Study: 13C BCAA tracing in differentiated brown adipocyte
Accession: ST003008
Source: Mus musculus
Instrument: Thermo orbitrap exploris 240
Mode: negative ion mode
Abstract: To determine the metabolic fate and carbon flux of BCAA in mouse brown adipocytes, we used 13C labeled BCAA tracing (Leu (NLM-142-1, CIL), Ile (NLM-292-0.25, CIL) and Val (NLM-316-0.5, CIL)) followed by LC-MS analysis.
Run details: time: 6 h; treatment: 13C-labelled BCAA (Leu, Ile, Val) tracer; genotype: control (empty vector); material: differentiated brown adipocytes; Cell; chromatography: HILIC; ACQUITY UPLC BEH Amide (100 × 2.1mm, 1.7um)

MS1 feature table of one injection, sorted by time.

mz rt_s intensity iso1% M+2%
378.118 54 2.1e5 - -
137.941 54 1.8e5 - -
521.056 54 1.0e5 - -
363.029 54 8.8e4 - -
247.065 54 8.3e4 - -
156.005 54 8.3e4 - -
184.938 54 8.1e4 - -
445.186 54 7.7e4 - -
121.031 54 7.6e4 - -
225.186 54 4.5e5 - -
292.138 54 2.7e5 - -
206.997 54 2.7e5 - -
451.206 54 2.6e5 - -
202.054 54 1.3e5 - -
323.190 54 1.1e5 - -
88.040 54 9.5e4 - -
202.049 54 8.2e4 - -
406.972 54 8.2e4 - -
457.303 54 7.2e4 - -
162.940 55 3.7e5 - -
71.014 55 3.0e5 - -
213.186 55 2.9e5 - -
247.918 55 1.6e5 - -
241.022 55 1.2e5 - -
305.876 55 8.2e4 - -
127.015 55 7.3e4 - -
187.042 56 6.2e5 - -
135.069 56 5.7e5 - -
135.945 56 5.3e5 - -
202.067 56 2.7e5 - -
129.053 56 1.6e5 - -
431.994 56 1.5e5 - -
292.086 56 7.8e4 - -
185.155 57 6.1e5 - -
133.069 57 4.6e5 - -
148.040 57 4.5e5 - -
95.952 57 4.0e5 - -
112.004 57 3.8e5 - -
231.064 57 3.0e5 - -
146.025 57 2.3e5 - -
79.957 57 2.0e5 - -
149.995 57 2.0e5 - -
197.933 57 1.8e5 - -
173.072 57 1.8e5 - -
213.015 57 1.4e5 - -
127.004 57 1.2e5 - -
217.062 57 1.1e5 - -
201.007 57 1.0e5 - -
227.997 57 9.4e4 - -
335.172 57 9.1e4 - -
308.063 57 7.4e4 - -
89.043 58 2.0e5 - -
205.072 58 1.8e5 - -
281.134 58 1.7e5 - -
273.111 58 1.7e5 - -
90.083 58 1.0e5 - -
84.009 58 1.0e5 - -
136.991 58 7.4e4 - -
106.078 59 5.9e5 - -
362.990 59 4.0e5 - -
203.962 59 3.6e5 - -
344.219 59 3.0e5 - -
205.960 59 2.9e5 - -
182.989 59 2.9e5 - -
190.956 59 2.4e5 - -
505.082 59 2.0e5 - -
279.118 59 1.2e5 - -
202.058 59 1.0e5 - -
217.054 60 3.5e5 - -
560.955 60 1.5e5 - -
507.079 60 1.3e5 - -
404.975 60 1.2e5 - -
433.991 60 9.4e4 - -
97.004 60 8.6e4 - -
523.053 60 7.5e4 - -
351.010 61 2.9e5 - -
340.996 61 2.6e5 - -
169.123 61 1.6e5 - -
83.025 61 1.2e5 - -
149.987 61 9.4e4 - -
292.015 61 8.5e4 - -
188.946 61 9.8e5 - -
334.902 61 3.0e5 - -
364.987 61 2.9e5 - -
126.936 61 2.6e5 - -
332.905 61 2.3e5 - -
336.899 61 1.8e5 - -
325.035 61 1.8e5 - -
346.013 61 1.7e5 - -
128.933 61 1.7e5 - -
355.010 61 1.5e5 - -
253.112 61 1.1e5 - -
120.020 61 1.0e5 - -
130.014 61 9.2e4 - -
394.923 61 7.6e4 - -
483.971 62 1.5e5 - -
481.974 62 1.5e5 - -
188.959 63 8.7e5 - -
203.087 63 6.3e5 - -
88.004 63 4.8e5 - -
202.090 63 4.5e5 - -
250.904 63 3.2e5 - -
85.029 63 3.2e5 - -
274.949 63 2.1e5 - -
558.958 63 1.4e5 - -
235.974 63 1.1e5 - -
285.943 63 9.9e4 - -
119.994 63 9.4e4 - -
185.082 63 8.2e4 - -
195.008 64 5.0e5 - -
202.095 64 2.4e5 - -
135.086 64 2.2e5 - -
186.046 64 1.7e5 - -
327.032 64 1.5e5 - -
342.993 64 1.2e5 - -
393.882 64 1.1e5 - -
207.953 65 1.1e6 - -
190.957 65 4.6e5 - -
291.900 65 3.5e5 - -
79.957 65 2.9e5 - -
422.078 65 1.6e5 - -
321.989 65 1.4e5 - -
309.953 65 1.2e5 - -
425.929 65 1.0e5 - -
354.052 65 8.9e4 - -
347.861 65 8.3e4 - -
185.118 65 8.0e4 - -
190.943 66 7.4e5 - -
106.041 66 4.5e5 - -
190.941 66 2.9e5 - -
224.910 66 2.2e5 - -
424.075 66 1.8e5 - -
460.848 66 1.7e5 - -
503.841 66 1.5e5 - -
101.061 66 1.5e5 - -
331.888 66 1.4e5 - -
180.920 66 1.1e5 - -
134.895 66 9.2e4 - -
95.025 66 9.1e4 - -
226.907 66 8.2e4 - -
216.985 67 5.5e5 - -
289.903 67 4.6e5 - -
384.901 67 3.9e5 - -
336.914 67 2.7e5 - -
334.917 67 2.2e5 - -
288.934 67 1.8e5 - -
223.927 67 1.7e5 - -
276.930 67 1.3e5 - -
344.976 67 1.2e5 - -
489.864 67 1.2e5 - -
237.080 67 1.1e5 - -
127.040 67 1.0e5 - -
180.066 67 9.6e4 - -
190.943 67 9.9e5 - -
418.863 67 8.6e5 - -
286.937 67 8.0e5 - -
406.883 67 5.0e5 22 -
286.929 67 2.5e5 - -
485.870 67 1.8e5 - -
360.903 67 1.6e5 - -
333.885 67 1.5e5 - -
239.023 67 1.2e5 - -
144.958 67 1.2e5 - -
166.062 67 1.0e5 - -
423.932 67 9.1e4 - -
184.939 67 8.5e4 - -
135.921 67 8.0e4 - -
94.925 67 8.0e4 - -
614.831 68 2.7e5 - -
222.913 68 2.6e5 - -
262.884 68 2.4e5 - -
612.834 68 2.1e5 - -
377.908 68 1.6e5 - -
186.077 68 1.4e5 - -
190.944 69 1.1e6 - -
416.866 69 6.3e5 - -
353.049 69 4.8e5 - -
420.860 69 4.0e5 - -
328.984 69 3.6e5 - -
616.828 69 2.7e5 - -
264.881 69 2.6e5 - -
271.958 69 2.2e5 - -
374.880 69 1.5e5 - -
190.964 69 1.4e5 - -
325.007 69 1.4e5 - -
630.805 69 1.2e5 - -
133.051 69 1.2e5 - -
330.981 69 9.6e4 - -
365.020 70 8.5e5 13 76
423.062 70 2.6e5 - -
201.071 70 2.2e5 - -
369.014 70 1.9e5 - -
422.858 70 1.5e5 - -
201.059 70 1.1e5 - -
632.801 70 1.0e5 - -
458.851 70 9.7e4 - -
311.145 70 9.2e4 - -
462.845 70 9.2e4 - -
290.969 70 9.1e4 - -
501.844 70 9.0e4 - -
203.074 71 9.8e5 - -
163.040 71 7.4e5 - -
326.987 71 4.3e5 - -
101.024 71 3.3e5 - -
211.038 71 2.9e5 - -
120.054 71 1.9e5 - -
226.882 71 1.8e5 - -
178.844 71 1.6e5 - -
269.080 71 1.3e5 - -
419.867 71 1.3e5 - -
519.297 71 1.0e5 - -
188.920 71 1.0e5 - -
165.894 72 1.1e6 - -
163.896 72 9.9e5 - -
182.825 72 3.9e5 - -
292.858 72 3.5e5 - -
290.860 72 2.2e5 - -
323.010 72 2.1e5 - -
487.867 72 1.8e5 - -
224.884 72 1.7e5 - -
175.061 72 1.6e5 - -
294.855 72 1.6e5 - -
185.118 72 1.5e5 - -
250.872 72 1.2e5 - -
315.028 72 1.1e5 - -
308.831 72 1.1e5 - -
188.971 72 9.2e4 - -
203.086 73 7.1e5 - -
373.102 73 6.2e5 - -
375.100 73 4.6e5 - -
293.124 73 2.1e5 - -
370.987 73 2.0e5 - -
141.915 73 2.0e5 - -
486.136 73 2.0e5 - -
306.156 73 1.9e5 - -
180.827 73 1.7e5 - -
180.842 73 1.7e5 - -
260.955 73 1.3e5 - -
262.953 73 1.2e5 - -
249.113 74 2.7e5 - -
296.099 74 2.3e5 - -
278.057 74 1.7e5 - -
425.059 74 1.7e5 - -
309.171 74 1.6e5 - -
143.913 74 1.5e5 - -
248.874 74 1.5e5 - -
369.186 74 1.0e5 - -
487.129 74 9.8e4 - -
165.023 74 9.7e4 - -
333.852 74 8.7e4 - -
507.114 74 8.5e4 - -
181.868 74 7.6e4 - -
483.135 74 7.1e5 31 69
129.092 74 4.2e5 - -
221.155 74 1.8e5 - -
244.025 74 1.5e5 - -
346.013 74 1.2e5 - -
136.878 74 9.0e4 - -
505.117 74 9.0e4 - -
354.052 74 7.8e4 - -
202.088 75 8.1e5 - -
329.153 75 5.9e5 22 42
236.105 75 3.2e5 - -
378.153 75 1.4e5 - -
293.995 75 1.3e5 - -
323.002 75 1.1e5 - -
157.051 76 3.1e5 - -
429.259 76 2.9e5 - -
321.005 76 1.9e5 - -
229.145 76 1.7e5 - -
192.955 76 1.6e5 - -
342.993 76 1.2e5 - -
203.074 77 8.9e5 - -
135.068 77 4.1e5 - -
79.957 77 3.2e5 - -
287.121 77 2.1e5 - -
89.043 77 1.6e5 - -
273.111 77 1.4e5 - -
267.129 77 1.3e5 - -
350.017 77 1.3e5 - -
156.002 77 1.3e5 - -
117.045 77 9.4e4 - -
295.991 77 7.4e4 - -
278.122 78 7.6e5 - -
131.062 78 4.6e5 - -
202.095 78 1.8e5 - -
195.032 78 1.7e5 - -
268.096 78 1.4e5 - -
424.075 78 1.2e5 - -
267.091 78 9.8e4 - -
94.925 78 7.0e4 - -
193.034 79 4.5e5 - -
133.069 79 3.9e5 - -
295.115 79 3.9e5 - -
124.980 79 2.2e5 - -
92.928 79 1.3e5 - -
254.098 79 8.6e4 - -
409.046 79 8.1e4 - -
348.010 79 7.6e4 - -
158.061 79 7.2e4 - -
309.115 80 2.3e5 - -
252.101 80 2.2e5 - -
164.056 80 2.2e5 - -
368.202 80 2.1e5 - -
218.049 80 2.1e5 - -
211.059 80 1.7e5 - -
281.041 80 1.0e5 - -
279.109 80 9.9e4 - -
130.957 80 8.7e4 - -
355.170 80 8.7e4 - -
220.054 81 1.1e6 - -
164.002 81 6.0e5 - -
202.060 81 5.5e5 - -
160.974 81 2.8e5 - -
202.064 81 2.4e5 - -
236.027 81 1.8e5 - -
121.944 81 1.8e5 - -
272.102 81 1.1e5 - -
255.064 81 1.1e5 - -
311.169 81 1.0e5 - -
277.119 81 1.0e5 - -
375.143 81 8.2e4 - -
142.982 81 8.2e4 - -
120.054 81 6.8e5 - -
101.036 81 2.3e5 - -
135.085 81 2.2e5 - -
202.096 81 2.0e5 - -
233.053 81 1.8e5 - -
282.083 81 1.5e5 - -
202.105 81 1.4e5 - -
159.066 81 1.3e5 - -
201.018 81 9.0e4 - -
112.015 81 8.0e4 - -
232.925 81 7.6e4 - -
245.895 81 7.1e4 - -
299.145 82 5.4e5 - -
135.082 82 3.1e5 - -
201.035 82 3.1e5 - -
112.004 82 1.8e5 - -
200.002 82 1.5e5 - -
361.244 82 1.4e5 - -
332.895 82 1.4e5 - -
116.080 82 1.3e5 - -
202.114 82 1.1e5 - -
431.994 82 1.0e5 - -
216.075 82 8.5e4 - -
299.082 82 8.1e4 - -
179.035 82 7.6e4 - -
560.955 82 7.1e4 - -
197.022 83 4.1e5 - -
297.129 83 3.4e5 - -
202.098 83 2.1e5 - -
172.958 83 1.8e5 - -
244.897 83 1.5e5 - -
294.096 83 1.2e5 - -
201.113 83 1.1e5 - -
273.105 83 1.0e5 - -
235.974 83 9.7e4 - -
284.268 83 9.5e4 - -
283.113 83 8.3e4 - -
199.038 84 8.3e5 - -
158.977 84 3.6e5 - -
353.049 84 3.2e5 - -
224.041 84 3.0e5 - -
145.051 84 1.4e5 - -
204.924 84 1.2e5 - -
287.945 84 9.5e4 - -
274.076 84 7.9e4 - -
161.046 85 6.3e5 - -
163.061 85 5.3e5 - -
163.007 85 2.3e5 - -
284.126 85 1.9e5 - -
199.019 85 1.5e5 - -
221.067 86 5.4e5 - -
206.962 86 3.4e5 - -
279.145 86 2.4e5 - -
282.110 86 1.8e5 - -
251.114 86 1.5e5 - -
357.014 86 1.0e5 - -
118.015 86 8.5e4 - -
353.020 87 8.9e5 17 74
202.061 87 6.6e5 - -
71.014 87 3.6e5 - -
203.971 87 2.8e5 - -
225.964 87 2.0e5 - -
178.016 87 1.8e5 - -
121.061 87 1.3e5 - -
218.034 87 1.3e5 - -
233.067 87 1.1e5 - -
325.126 87 8.6e4 - -
200.041 87 7.5e4 - -
357.155 87 7.5e4 - -
416.905 87 7.0e4 - -
351.004 88 7.4e5 16 67
205.035 88 4.5e5 - -
179.056 88 2.5e5 - -
337.024 88 1.4e5 - -
336.989 88 1.1e5 - -
394.923 88 1.1e5 - -
180.934 88 9.0e4 - -
